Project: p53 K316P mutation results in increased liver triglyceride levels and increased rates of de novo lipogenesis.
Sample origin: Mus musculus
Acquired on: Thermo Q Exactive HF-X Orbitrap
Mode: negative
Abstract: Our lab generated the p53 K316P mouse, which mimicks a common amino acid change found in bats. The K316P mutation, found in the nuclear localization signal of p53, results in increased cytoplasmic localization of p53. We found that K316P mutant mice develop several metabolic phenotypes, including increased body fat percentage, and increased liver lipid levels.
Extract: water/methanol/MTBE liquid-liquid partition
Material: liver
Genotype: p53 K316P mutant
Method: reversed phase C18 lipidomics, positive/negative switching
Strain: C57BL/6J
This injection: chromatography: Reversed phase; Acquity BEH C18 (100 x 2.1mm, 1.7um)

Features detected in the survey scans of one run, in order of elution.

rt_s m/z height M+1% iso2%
988 300.992 1.2e5 - -
988 434.988 1.0e5 - -
988 375.007 8.1e4 - -
990 1784.600 5.7e5 - -
990 408.991 1.7e5 - -
990 365.004 1.1e5 - -
991 1291.156 4.8e5 - -
991 454.036 1.4e5 - -
991 394.995 1.3e5 - -
991 283.001 1.1e5 - -
991 231.932 1.0e5 - -
991 218.988 8.2e4 - -
993 1290.153 3.3e5 - -
993 248.996 1.7e5 - -
993 699.499 1.5e5 - -
993 382.995 1.1e5 - -
993 355.000 1.0e5 - -
994 774.817 2.0e5 - -
994 473.004 1.6e5 - -
994 350.989 1.5e5 - -
994 376.986 1.3e5 - -
994 283.265 1.3e5 - -
994 492.991 9.1e4 - -
996 759.798 2.9e5 61 -
996 490.995 1.2e5 - -
996 451.001 1.1e5 - -
996 435.007 1.1e5 - -
996 401.004 1.0e5 - -
996 487.001 9.1e4 - -
997 1392.175 2.0e5 - -
997 1819.196 2.0e5 - -
997 852.575 1.4e5 - -
997 1851.649 1.2e5 - -
997 505.011 1.2e5 - -
997 346.994 1.1e5 - -
997 697.487 1.0e5 - -
997 428.998 9.5e4 - -
998 1811.201 2.2e5 - -
998 1185.832 1.4e5 - -
998 425.004 9.2e4 - -
998 421.011 8.5e4 - -
1000 324.991 1.4e5 - -
1000 326.989 1.2e5 - -
1000 380.997 9.5e4 - -
1001 863.610 2.1e5 - -
1001 268.986 1.4e5 - -
1001 333.136 1.2e5 - -
1003 790.541 2.9e5 - -
1003 1818.193 2.0e5 - -
1003 816.865 1.3e5 - -
1003 708.652 1.3e5 - -
1003 514.995 1.2e5 - -
1003 442.995 1.1e5 - -
1003 354.981 1.0e5 - -
1004 802.849 2.0e5 - -
1004 1325.116 1.7e5 - -
1004 861.612 1.4e5 - -
1004 579.051 1.3e5 - -
1004 672.470 1.3e5 - -
1004 420.992 1.0e5 - -
1005 1393.179 2.4e5 - -
1005 985.053 1.2e5 - -
1007 1798.220 5.1e5 - -
1007 827.566 1.7e5 - -
1007 365.004 1.2e5 - -
1007 216.989 1.2e5 - -
1007 456.992 9.3e4 - -
1008 897.604 4.9e5 - -
1008 963.133 3.8e5 - -
1008 1696.218 2.1e5 - -
1008 768.551 1.4e5 - -
1008 465.305 1.3e5 - -
1008 363.007 1.2e5 - -
1010 609.559 1.1e5 - -
1011 1326.190 9.2e5 92 44
1011 773.814 2.6e5 - -
1011 387.121 1.8e5 - -
1011 957.020 1.5e5 - -
1011 356.998 1.3e5 - -
1011 307.000 1.3e5 - -
1011 977.149 1.3e5 - -
1011 218.727 1.1e5 - -
1011 861.601 9.9e4 - -
1011 439.001 9.2e4 - -
1013 970.034 2.8e5 - -
1013 835.534 1.9e5 - -
1013 956.019 1.4e5 - -
1013 298.993 1.4e5 - -
1013 567.008 1.3e5 - -
1013 247.000 9.6e4 - -
1014 339.200 9.1e5 28 -
1014 398.988 1.1e5 - -
1015 862.582 2.7e5 - -
1015 527.015 1.1e5 - -
1017 788.833 1.8e5 - -
1017 425.259 1.8e5 - -
1017 669.459 1.7e5 - -
1017 405.017 1.3e5 - -
1017 235.926 1.3e5 - -
1017 851.565 1.3e5 - -
1017 297.244 1.1e5 - -
1018 1787.618 4.8e5 90 -
1018 485.280 2.6e5 - -
1018 312.172 2.6e5 - -
1018 864.520 1.7e5 - -
1018 440.999 1.4e5 - -
1018 314.987 1.3e5 - -
1018 844.897 1.3e5 - -
1018 392.998 1.2e5 - -
1018 1768.187 1.1e5 - -
1018 458.989 1.1e5 - -
1020 1358.214 4.1e5 105 55
1020 297.153 3.8e5 - -
1020 218.730 1.9e5 - -
1020 515.033 1.9e5 - -
1020 493.010 1.1e5 - -
1021 358.995 1.6e5 - -
1021 1394.181 1.4e5 - -
1023 863.532 5.0e5 - -
1023 862.636 2.7e5 - -
1023 871.924 1.8e5 - -
1023 377.086 1.3e5 - -
1023 630.043 1.1e5 - -
1024 492.991 1.4e5 - -
1024 498.099 1.3e5 - -
1024 248.960 1.2e5 - -
1024 498.042 1.1e5 - -
1024 483.008 1.0e5 - -
1024 281.003 9.3e4 - -
1025 1265.983 1.8e5 - -
1025 977.650 1.5e5 - -
1025 885.940 1.4e5 - -
1025 304.984 1.3e5 - -
1025 743.544 1.2e5 - -
1025 794.572 1.1e5 - -
1027 1852.662 4.2e5 141 -
1027 1855.671 2.6e5 - -
1027 843.893 2.0e5 - -
1027 899.956 1.3e5 - -
1028 787.829 2.6e5 - -
1028 943.006 2.1e5 - -
1028 1769.185 1.6e5 - -
1028 971.037 1.5e5 - -
1028 231.932 1.3e5 - -
1028 783.501 1.3e5 - -
1028 1228.830 1.2e5 - -
1028 513.311 1.1e5 - -
1028 549.017 9.9e4 - -
1028 351.007 9.5e4 - -
1030 430.995 1.4e5 - -
1030 791.545 1.4e5 - -
1030 851.564 1.2e5 - -
1030 403.001 1.1e5 - -
1031 415.001 1.5e5 - -
1031 490.995 1.4e5 - -
1031 858.912 1.3e5 - -
1031 264.991 1.2e5 - -
1031 327.006 1.1e5 - -
1033 815.861 2.3e5 - -
1033 1799.232 1.9e5 - -
1033 333.136 1.1e5 - -
1033 347.012 1.1e5 - -
1033 334.994 8.6e4 - -
1034 829.877 2.2e5 - -
1034 828.576 1.6e5 - -
1034 405.016 1.1e5 - -
1034 401.004 1.1e5 - -
1035 1796.214 8.2e5 - -
1035 862.601 4.9e5 41 -
1035 441.253 3.4e5 - -
1035 857.909 2.2e5 - -
1035 505.011 1.4e5 - -
1035 871.924 1.4e5 - -
1035 1818.192 1.3e5 - -
1035 328.984 1.1e5 - -
1035 480.992 1.1e5 - -
1035 279.164 1.0e5 - -
1035 259.017 8.3e4 - -
1037 204.989 1.3e5 - -
1037 411.007 1.1e5 - -
1037 648.047 1.1e5 - -
1037 694.636 1.0e5 - -
1038 1799.110 8.9e5 81 35
1038 834.530 3.4e5 - -
1038 408.992 1.6e5 - -
1038 423.007 1.5e5 - -
1038 286.993 1.5e5 - -
1038 1012.082 1.3e5 - -
1038 452.998 1.2e5 - -
1038 1198.818 1.2e5 - -
1038 379.001 1.1e5 - -
1038 464.998 1.1e5 - -
1040 1789.629 2.5e5 - -
1040 801.845 2.5e5 - -
1040 964.639 2.1e5 - -
1040 816.865 1.8e5 - -
1040 708.652 1.5e5 - -
1040 322.993 1.3e5 - -
1040 487.020 1.3e5 - -
1040 440.999 1.2e5 - -
1040 387.026 1.2e5 - -
1040 523.002 1.2e5 - -
1041 1854.669 4.2e5 - -
1041 863.511 3.8e5 52 -
1041 899.109 1.4e5 - -
1041 432.992 1.4e5 - -
1041 348.990 1.4e5 - -
1041 397.010 1.1e5 - -
1041 451.020 1.1e5 - -
1041 218.988 1.1e5 - -
1041 341.004 1.0e5 - -
1042 1394.253 2.4e5 119 -
1042 1824.243 2.1e5 95 -
1042 956.018 1.8e5 - -
1042 310.178 1.7e5 - -
1042 465.305 1.6e5 - -
1042 861.605 1.4e5 - -
1042 437.004 9.7e4 - -
1044 963.634 4.7e5 - -
1044 862.582 3.4e5 - -
1044 898.606 2.8e5 - -
1044 738.509 1.7e5 - -
1044 380.997 1.5e5 - -
1044 899.955 1.2e5 - -
1044 314.987 1.1e5 - -
1044 323.013 1.0e5 - -
1044 368.998 9.7e4 - -
1045 843.065 1.9e5 - -
1045 1799.230 1.6e5 - -
1045 445.011 1.5e5 - -
1045 463.001 1.1e5 - -
1045 437.023 9.2e4 - -
1047 1265.981 1.6e5 - -
1048 498.042 1.3e5 - -
1048 398.988 1.1e5 - -
1048 401.003 8.3e4 - -
1049 964.137 3.3e5 - -
1049 1696.218 1.4e5 - -
1049 216.989 1.3e5 - -
1049 242.986 1.2e5 - -
1051 1185.834 1.7e5 - -
1051 1819.199 1.7e5 - -
1051 828.574 1.3e5 - -
1051 247.000 9.9e4 - -
1052 333.136 1.7e5 - -
1052 327.006 1.1e5 - -
1052 297.244 1.1e5 - -
1053 384.936 1.8e5 - -
1053 374.989 9.8e4 - -
1054 525.018 1.8e5 - -
1054 1075.073 1.7e5 - -
1054 452.923 1.7e5 - -
1054 316.948 1.5e5 - -
1054 218.730 1.4e5 - -
1054 400.985 7.9e4 - -
1056 1466.975 1.6e5 - -
1056 853.503 9.7e4 - -
1057 588.899 2.5e5 - -
1057 977.148 2.0e5 67 -
1057 835.534 1.7e5 - -
1059 1202.839 1.2e5 - -
1059 604.872 1.1e5 - -
1059 218.988 9.4e4 - -
1059 232.984 8.1e4 - -
1060 520.911 2.3e5 - -
1060 656.887 1.9e5 - -
1060 392.997 1.1e5 - -
1061 1024.637 1.5e5 - -
1061 724.874 1.2e5 - -
1063 863.511 3.9e5 - -
1064 1566.964 1.3e5 - -
1064 336.991 1.0e5 - -
1065 218.734 3.0e5 - -
1065 1025.138 1.8e5 - -
1065 680.037 1.4e5 - -
1065 278.988 7.7e4 - -
1066 249.978 1.3e5 - -
1068 442.020 1.2e5 - -
1068 648.045 9.2e4 - -
1069 332.998 1.1e5 - -
1070 302.206 1.9e5 - -
1070 864.522 1.4e5 - -
1070 861.604 1.3e5 - -
1070 307.000 1.1e5 - -
1070 327.006 7.9e4 - -
1072 280.985 9.0e4 - -
1074 286.993 1.5e5 - -
1074 348.992 9.7e4 - -
1076 862.630 3.1e5 - -
1076 864.535 1.6e5 - -
1076 1265.982 1.6e5 - -
1076 498.042 1.3e5 - -
1076 331.022 1.2e5 - -
1076 242.986 1.2e5 - -
1077 454.037 1.2e5 - -
1077 442.019 9.5e4 - -
1077 236.996 7.7e4 - -
1077 451.001 6.8e4 - -
1078 358.994 9.7e4 - -
1080 218.738 1.1e5 - -
1081 370.994 1.3e5 - -
1081 300.992 1.1e5 - -
1081 441.000 1.1e5 - -
1082 1801.120 1.3e5 - -
1082 257.004 8.1e4 - -
1086 861.623 1.1e5 - -
1086 327.006 1.0e5 - -
1086 229.071 8.3e4 - -
1088 258.020 1.0e5 - -
1089 581.052 1.2e5 - -
1089 218.727 1.1e5 - -
1089 500.042 1.0e5 - -
1089 471.026 8.4e4 - -
1089 332.998 7.8e4 - -
1091 863.556 3.2e5 - -
1091 630.043 1.3e5 - -
1091 254.986 9.2e4 - -
1092 302.221 1.6e5 - -
1092 242.176 1.2e5 - -
1092 770.077 1.1e5 - -
1092 373.010 1.0e5 - -
1092 430.994 9.9e4 - -
1093 1217.834 1.1e5 - -
1093 228.947 1.0e5 - -
1094 235.926 2.0e5 - -
1094 1198.819 1.5e5 - -
1094 249.978 1.4e5 - -
1094 206.972 1.1e5 - -
1095 498.042 1.2e5 - -
1095 297.153 8.4e4 - -
1096 863.506 3.2e5 - -
1096 525.018 1.2e5 - -
1097 863.607 2.3e5 - -
1097 861.608 1.4e5 - -
1102 1466.974 9.1e4 - -
1104 391.001 1.0e5 - -
1105 648.047 1.2e5 - -
1106 669.052 8.7e4 - -
1107 862.594 4.8e5 39 -
1107 306.999 1.3e5 - -
1107 810.532 1.0e5 - -
1108 863.510 3.7e5 - -
1110 266.987 7.6e4 - -
1112 862.524 1.1e5 - -
1113 221.842 8.8e4 - -
1113 581.052 8.5e4 - -
1114 219.845 1.1e5 - -
1115 257.004 1.0e5 - -
1116 861.601 1.2e5 - -
1116 300.992 9.1e4 - -
1119 683.045 1.3e5 - -
1119 1466.973 9.6e4 - -
1120 391.001 9.7e4 - -
1121 314.987 1.1e5 - -
1122 1228.830 1.4e5 - -
1126 229.072 1.1e5 - -
1127 1202.843 8.2e4 - -
1130 206.972 1.1e5 - -
1132 332.998 9.0e4 - -
1134 862.585 4.0e5 45 -
1134 864.518 1.7e5 - -
1134 1265.982 1.4e5 - -
1139 318.982 7.9e4 - -
1140 862.607 4.6e5 - -
1140 861.606 1.2e5 - -
1141 454.036 9.7e4 - -
1141 258.025 7.6e4 - -
1142 221.842 1.1e5 - -
1143 258.020 1.0e5 - -
1143 669.053 9.5e4 - -
1143 228.946 8.0e4 - -
1144 219.845 1.2e5 - -
1144 862.517 9.1e4 - -
1145 218.729 1.2e5 - -
1145 356.998 7.2e4 - -
1146 843.066 1.4e5 - -
1146 525.018 1.1e5 - -
1146 630.043 8.9e4 - -
1148 648.047 1.2e5 - -
1148 500.043 8.6e4 - -
1149 862.628 3.5e5 - -
1151 1228.828 1.3e5 - -
1151 581.053 9.3e4 - -
1154 862.586 3.8e5 42 -
1154 218.737 1.9e5 - -
1154 286.993 9.6e4 - -
1154 442.019 8.8e4 - -
1155 1199.820 7.5e4 - -
1156 683.045 1.2e5 - -
1156 464.998 8.0e4 - -
1156 389.005 7.1e4 - -
1157 344.997 5.7e4 - -
1158 862.528 1.3e5 - -
1158 579.051 9.7e4 - -
1158 770.077 7.5e4 - -
1158 297.243 6.9e4 - -
1159 1202.840 1.0e5 - -
1159 559.038 9.2e4 - -
1160 862.607 4.6e5 - -
1161 463.002 5.3e4 - -
